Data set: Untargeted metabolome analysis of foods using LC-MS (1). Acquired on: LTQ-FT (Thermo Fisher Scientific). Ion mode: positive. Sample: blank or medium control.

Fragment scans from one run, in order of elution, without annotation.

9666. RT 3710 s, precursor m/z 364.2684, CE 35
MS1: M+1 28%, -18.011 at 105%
- ++++ [> 70 %]: 328.2994	345.9020
- ++ [10–30 %]: 129.1015	165.2096	297.0931	300.0974	315.0494	322.9501	332.4110	346.7757
- + [≤ 10 %]: 110.9808	183.0800	322.0567	329.0355

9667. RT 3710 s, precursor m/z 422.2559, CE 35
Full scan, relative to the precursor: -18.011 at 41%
- ++++ [> 70 %]: 350.9296	404.6788
- +++ [30–70 %]: 211.0732	247.3056	268.2904	337.4012	380.7526	394.4458	403.8479	412.2069	413.1250
- ++ [10–30 %]: 229.1818	355.3853	391.1061

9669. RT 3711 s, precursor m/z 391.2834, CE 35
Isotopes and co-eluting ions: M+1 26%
- ++++ [> 70 %]: 149.1045	166.8239	280.1231
- +++ [30–70 %]: 261.1748	343.2758
- ++ [10–30 %]: 136.9540	150.0038	207.2305	255.2740	278.9099	300.7464	356.7143	364.2916
- + [≤ 10 %]: 212.8771

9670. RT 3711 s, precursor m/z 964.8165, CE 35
- ++++ [> 70 %]: 946.6907
- ++ [10–30 %]: 358.7017	868.2159	945.9520

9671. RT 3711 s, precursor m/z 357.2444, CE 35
- ++++ [> 70 %]: 339.2997
- + [≤ 10 %]: 173.1275	183.0528	269.1049	310.9358	315.7325	321.1468	322.1744

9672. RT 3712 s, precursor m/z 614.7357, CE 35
- ++++ [> 70 %]: 247.8418
- +++ [30–70 %]: 343.1135	494.8906	510.2790	588.5718	595.3653
- ++ [10–30 %]: 355.1749	393.1165	441.7217	445.3522	533.4197	577.7549	596.8974
- + [≤ 10 %]: 390.0145

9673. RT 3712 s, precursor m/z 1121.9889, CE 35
- ++++ [> 70 %]: 890.0430	989.9683
- +++ [30–70 %]: 894.9983	1121.9767
- ++ [10–30 %]: 658.5811	678.0248	790.5155	804.4171	878.0991	878.8972	891.1711	970.4502	991.1995
- + [≤ 10 %]: 912.7040

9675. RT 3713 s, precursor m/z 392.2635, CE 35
- ++++ [> 70 %]: 148.9052	166.8212	279.9280
- +++ [30–70 %]: 279.1124	356.9512	374.3445
- ++ [10–30 %]: 149.9593	167.9723	183.1503	202.8111	209.9371	217.0182	348.6791	382.8537

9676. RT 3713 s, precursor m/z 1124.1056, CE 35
- ++++ [> 70 %]: 371.7292

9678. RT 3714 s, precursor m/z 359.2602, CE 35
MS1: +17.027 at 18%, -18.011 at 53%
- ++++ [> 70 %]: 341.2099
- + [≤ 10 %]: 251.1234	261.0863	265.2555	269.3009	291.1436	292.2044	308.9139	313.1812	315.1622	317.1080	317.7570	323.3601	342.1836

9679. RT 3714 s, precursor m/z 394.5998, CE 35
- ++++ [> 70 %]: 377.1487
- ++ [10–30 %]: 131.0042	297.1283	307.1111

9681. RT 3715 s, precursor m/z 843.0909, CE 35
- ++++ [> 70 %]: 801.1541
- ++ [10–30 %]: 824.8246

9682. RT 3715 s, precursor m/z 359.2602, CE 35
- ++++ [> 70 %]: 341.3619
- ++ [10–30 %]: 259.2258	296.2198	339.3568
- + [≤ 10 %]: 135.1633	155.1622	251.2787	255.1721

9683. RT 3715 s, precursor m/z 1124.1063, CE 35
- ++++ [> 70 %]: 992.0961
- +++ [30–70 %]: 664.5541
- ++ [10–30 %]: 507.8039	990.8595	1054.7534

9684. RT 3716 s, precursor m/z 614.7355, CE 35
- ++++ [> 70 %]: 382.3522	454.5348	553.3096	582.8110	604.9031	612.3923
- +++ [30–70 %]: 485.3564	528.5379	554.3093	576.4868	578.8423	597.0148
- ++ [10–30 %]: 265.2480

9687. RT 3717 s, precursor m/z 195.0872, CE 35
- ++++ [> 70 %]: 137.9983
- + [≤ 10 %]: 76.9834	106.8571	112.9704	135.0089	153.9079	159.0882	177.1249

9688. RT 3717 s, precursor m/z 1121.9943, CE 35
- ++++ [> 70 %]: 990.0516
- ++ [10–30 %]: 778.0636	878.0433	890.0896	991.1440
- + [≤ 10 %]: 757.6603	766.0866	767.0195	790.1984	857.9995	870.1084	879.2162	891.1919	971.0867

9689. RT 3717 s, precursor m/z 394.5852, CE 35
- ++++ [> 70 %]: 377.3986
- +++ [30–70 %]: 249.0253	325.6924	341.3386	359.1159	376.4109
- ++ [10–30 %]: 167.1240	319.1827	322.2114	327.2175	352.9076	363.2233	373.3727	375.7359

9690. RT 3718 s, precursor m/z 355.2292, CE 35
- ++++ [> 70 %]: 337.2308
- +++ [30–70 %]: 314.0151
- ++ [10–30 %]: 162.8706	225.1355	261.1146
- + [≤ 10 %]: 199.1347

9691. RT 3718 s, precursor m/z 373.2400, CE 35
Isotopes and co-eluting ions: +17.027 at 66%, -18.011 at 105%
- ++++ [> 70 %]: 355.3031
- ++ [10–30 %]: 107.0235	265.1768	324.0609
- + [≤ 10 %]: 118.9301	130.9044	158.8806	214.1242	257.2307	259.2224	281.1568	310.1772	332.0297	362.0184

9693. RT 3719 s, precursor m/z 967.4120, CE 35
- ++++ [> 70 %]: 959.2697
- +++ [30–70 %]: 877.1324	899.6375	945.2907	950.0158

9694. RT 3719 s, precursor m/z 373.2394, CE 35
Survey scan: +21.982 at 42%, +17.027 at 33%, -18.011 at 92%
- ++++ [> 70 %]: 355.1880
- + [≤ 10 %]: 229.1489	239.2331	265.0789	272.7167	281.2634	301.0750	309.2299	319.3035	321.0755	327.0687	332.0010	337.1330	341.2132

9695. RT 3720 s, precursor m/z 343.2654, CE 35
- ++++ [> 70 %]: 325.2469
- + [≤ 10 %]: 281.2289	307.2896	308.1639

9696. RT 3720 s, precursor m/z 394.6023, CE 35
- ++++ [> 70 %]: 377.3928
- ++ [10–30 %]: 225.1341	227.2535	271.2241	278.8380	326.8020	336.3265	353.1262	358.2791
- + [≤ 10 %]: 247.0130	277.1994	287.1332	333.7538	351.3076

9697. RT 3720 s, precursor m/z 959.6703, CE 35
- ++++ [> 70 %]: 423.3633
- +++ [30–70 %]: 292.9131	837.1056
- ++ [10–30 %]: 752.8163	901.7955

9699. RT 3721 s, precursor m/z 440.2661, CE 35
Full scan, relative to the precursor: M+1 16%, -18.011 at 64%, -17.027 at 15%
- ++++ [> 70 %]: 421.8976
- +++ [30–70 %]: 386.4618	405.1439	423.4216
- ++ [10–30 %]: 181.1602	273.1917	345.2661	350.0457	353.3715	366.7682	369.3694	377.1934	381.6558	431.4335

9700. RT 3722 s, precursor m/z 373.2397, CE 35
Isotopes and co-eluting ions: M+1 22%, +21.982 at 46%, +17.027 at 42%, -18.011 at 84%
- ++++ [> 70 %]: 355.1162
- +++ [30–70 %]: 194.9229	338.2057	342.0168	356.7600
- ++ [10–30 %]: 198.9295	229.1273	257.0974	265.2101	310.0167	327.3749	337.0472	355.9255
- + [≤ 10 %]: 313.2228

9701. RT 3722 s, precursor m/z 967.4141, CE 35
- ++++ [> 70 %]: 949.1010
- +++ [30–70 %]: 569.5748

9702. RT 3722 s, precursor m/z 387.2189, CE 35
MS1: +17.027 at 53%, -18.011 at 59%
- ++++ [> 70 %]: 369.2818
- ++ [10–30 %]: 286.2239	323.0695	338.1899	351.3809
- + [≤ 10 %]: 130.9524	146.1304	212.9001	251.2330	275.1562	284.8955	341.1202	342.2897	358.8801

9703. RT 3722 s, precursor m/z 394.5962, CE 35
- ++++ [> 70 %]: 376.0240	377.0860
- +++ [30–70 %]: 173.0499	244.8799	335.4001	353.9947
- ++ [10–30 %]: 159.1123	208.0363	230.2210	237.0247

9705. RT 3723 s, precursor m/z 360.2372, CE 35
- ++++ [> 70 %]: 324.9059	342.4198
- +++ [30–70 %]: 289.1808
- ++ [10–30 %]: 189.2396	211.1927	217.2126	237.0280	249.0847	251.3116	271.3102	275.2571	307.2933	310.8145	343.3344

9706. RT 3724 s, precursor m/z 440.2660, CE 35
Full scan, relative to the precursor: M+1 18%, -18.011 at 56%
- ++++ [> 70 %]: 409.3658	422.1664	423.4546
- +++ [30–70 %]: 132.9448	148.9346	193.1030	318.1858	353.1736	387.3430	404.3154
- ++ [10–30 %]: 233.2851	294.9616	351.2704	396.0085

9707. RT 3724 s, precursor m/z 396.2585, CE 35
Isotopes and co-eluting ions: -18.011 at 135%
- ++++ [> 70 %]: 377.9405
- +++ [30–70 %]: 119.0111	147.1771	252.2312	255.9580	311.2111	354.7793	379.3209
- ++ [10–30 %]: 125.1365	133.0760	193.0936	262.2347	322.3289	372.8604

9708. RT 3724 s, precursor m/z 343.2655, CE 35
- ++++ [> 70 %]: 325.3043
- + [≤ 10 %]: 297.2146	307.2992	308.2150	326.1909

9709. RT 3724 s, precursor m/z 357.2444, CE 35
- ++++ [> 70 %]: 341.2353
- ++ [10–30 %]: 251.2781	323.2447
- + [≤ 10 %]: 108.8510	126.9301	161.1283	188.2339	189.0210	213.0319	310.3227	315.0461	341.9801

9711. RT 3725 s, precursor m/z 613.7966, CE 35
- ++++ [> 70 %]: 551.3965
- +++ [30–70 %]: 201.1807	494.7403	570.5963	596.3387
- ++ [10–30 %]: 291.0956	516.8961	539.5007	595.1340	597.3498

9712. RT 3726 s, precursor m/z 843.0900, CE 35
- ++++ [> 70 %]: 254.3143	806.9754	825.1631
- +++ [30–70 %]: 242.2513

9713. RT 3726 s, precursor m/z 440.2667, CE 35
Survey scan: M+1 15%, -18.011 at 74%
- ++++ [> 70 %]: 403.9433	421.7126
- +++ [30–70 %]: 133.0689	186.9111	209.0887	229.2005	253.2356	279.0981	295.0642	373.2694	387.0177	404.8953	422.3881	423.3957

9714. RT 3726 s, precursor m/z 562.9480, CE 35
- ++++ [> 70 %]: 390.9288	545.3396
- ++ [10–30 %]: 468.9965

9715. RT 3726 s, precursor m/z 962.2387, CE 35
- ++++ [> 70 %]: 875.4218	926.0994
- +++ [30–70 %]: 330.9669	551.8518	877.1264

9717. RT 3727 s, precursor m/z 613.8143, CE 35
- ++++ [> 70 %]: 500.7280
- +++ [30–70 %]: 367.0634	450.2592	490.3986	509.4617	537.3333	560.5453	586.0981	595.1544
- ++ [10–30 %]: 295.0808	517.5225	567.7608	597.0268	604.2166

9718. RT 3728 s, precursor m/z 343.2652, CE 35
- ++++ [> 70 %]: 325.2653
- + [≤ 10 %]: 307.3003	308.1359	326.0801

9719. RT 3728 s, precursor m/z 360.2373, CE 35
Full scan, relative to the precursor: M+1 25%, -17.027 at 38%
- ++++ [> 70 %]: 342.2154
- +++ [30–70 %]: 225.2827	247.2255	328.7506
- ++ [10–30 %]: 132.9054	179.1807	235.2906	293.3494	324.1827
- + [≤ 10 %]: 343.1319

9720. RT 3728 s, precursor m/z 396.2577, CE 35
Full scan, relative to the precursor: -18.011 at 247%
- ++++ [> 70 %]: 378.3415
- +++ [30–70 %]: 379.2860
- ++ [10–30 %]: 297.2040	298.3480	324.1003	350.1496	355.3376
- + [≤ 10 %]: 115.0141	149.1309	161.2075	183.0911	200.9268	238.0603	325.2396

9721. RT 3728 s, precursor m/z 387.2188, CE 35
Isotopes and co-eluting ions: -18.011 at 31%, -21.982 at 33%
- ++++ [> 70 %]: 369.3663
- ++ [10–30 %]: 160.9723	194.1253	232.7626	271.3061	275.1083	341.0468	343.0109	351.2313
- + [≤ 10 %]: 126.8561	143.1550	235.0256	284.2047	346.3106

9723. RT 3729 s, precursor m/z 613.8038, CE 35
- ++++ [> 70 %]: 447.2808	456.2315	553.3021	596.2890
- +++ [30–70 %]: 315.2116	485.3674	540.6283	567.5529	568.3742	595.2628
- ++ [10–30 %]: 288.0824

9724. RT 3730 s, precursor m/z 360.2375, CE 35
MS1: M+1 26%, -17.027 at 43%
- ++++ [> 70 %]: 342.3207
- +++ [30–70 %]: 163.1734	209.1697	289.2852	324.2109	325.1071
- ++ [10–30 %]: 146.9077	161.2116	193.1694	225.0328	237.1168	265.0042	271.0282	301.1194

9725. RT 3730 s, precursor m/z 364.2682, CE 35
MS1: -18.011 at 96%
- ++++ [> 70 %]: 328.7408
- +++ [30–70 %]: 146.9501	165.1024	346.3494
- ++ [10–30 %]: 127.0098	128.9435	173.2172	203.9255	247.2375	269.0585
- + [≤ 10 %]: 195.1541

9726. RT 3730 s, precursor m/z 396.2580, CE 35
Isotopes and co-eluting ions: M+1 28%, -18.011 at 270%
- ++++ [> 70 %]: 378.2353
- ++ [10–30 %]: 138.9841	194.2359	360.6610	387.2612
- + [≤ 10 %]: 119.1578	125.1052	153.1355	161.0926	238.9357

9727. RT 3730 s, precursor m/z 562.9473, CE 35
- ++++ [> 70 %]: 545.1481
- +++ [30–70 %]: 461.4619	472.9337	490.9488
- ++ [10–30 %]: 283.2080	301.0515	341.3578	413.2631
- + [≤ 10 %]: 530.8412

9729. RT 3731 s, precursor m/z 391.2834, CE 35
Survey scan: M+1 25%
- ++++ [> 70 %]: 148.9669	149.8535
- +++ [30–70 %]: 166.9567	343.0287	356.9854	361.3194	374.1909	375.1614
- ++ [10–30 %]: 127.1035	137.1523	145.1340	173.1193	333.2454	334.1749

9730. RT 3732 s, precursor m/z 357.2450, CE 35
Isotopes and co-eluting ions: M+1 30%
- ++++ [> 70 %]: 339.2393
- ++ [10–30 %]: 315.9885	321.1775
- + [≤ 10 %]: 149.0944	175.0285	213.1530	243.2357	245.2152	260.2907	283.1609	287.0808

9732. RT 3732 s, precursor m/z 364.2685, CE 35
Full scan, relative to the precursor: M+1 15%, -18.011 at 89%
- ++++ [> 70 %]: 346.0334
- +++ [30–70 %]: 346.9725
- ++ [10–30 %]: 119.0612	152.8156	156.8934	163.0439	210.9093	258.0438	282.8482	295.2585	315.1444	329.2290	332.9301	336.2990

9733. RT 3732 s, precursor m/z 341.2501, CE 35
- ++++ [> 70 %]: 323.3215
- ++ [10–30 %]: 305.2977
- + [≤ 10 %]: 142.8634	148.9157	151.1532	157.1076	205.1093	285.0211	294.8385

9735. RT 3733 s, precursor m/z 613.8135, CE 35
- ++++ [> 70 %]: 494.4365	596.7054
- +++ [30–70 %]: 337.2912	379.3621	595.1445	595.7722
- ++ [10–30 %]: 274.9144	332.0142	541.6932	549.0693	549.8712	569.0381	586.3555	610.9505

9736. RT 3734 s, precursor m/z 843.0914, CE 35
- ++++ [> 70 %]: 819.6740
- +++ [30–70 %]: 370.2214	802.6672

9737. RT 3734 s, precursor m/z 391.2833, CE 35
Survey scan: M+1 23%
- ++++ [> 70 %]: 148.9912
- +++ [30–70 %]: 150.1103	278.8073
- ++ [10–30 %]: 136.8806	146.0568	166.9942	186.0173	197.1170	253.2269	254.9167	280.0616	315.0032	357.2782	374.7399

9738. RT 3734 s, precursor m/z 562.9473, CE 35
- ++++ [> 70 %]: 545.3672
- +++ [30–70 %]: 495.1193
- ++ [10–30 %]: 439.4761

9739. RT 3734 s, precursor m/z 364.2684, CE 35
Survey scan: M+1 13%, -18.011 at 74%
- ++++ [> 70 %]: 346.1052
- ++ [10–30 %]: 123.0878	149.0020	183.0815	315.1179	323.1599	333.2158	347.0912	355.6554
- + [≤ 10 %]: 173.1567	223.2459	282.9317	305.3630	310.2206

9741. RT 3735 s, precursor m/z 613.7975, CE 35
- ++++ [> 70 %]: 470.0388
- ++ [10–30 %]: 531.7427
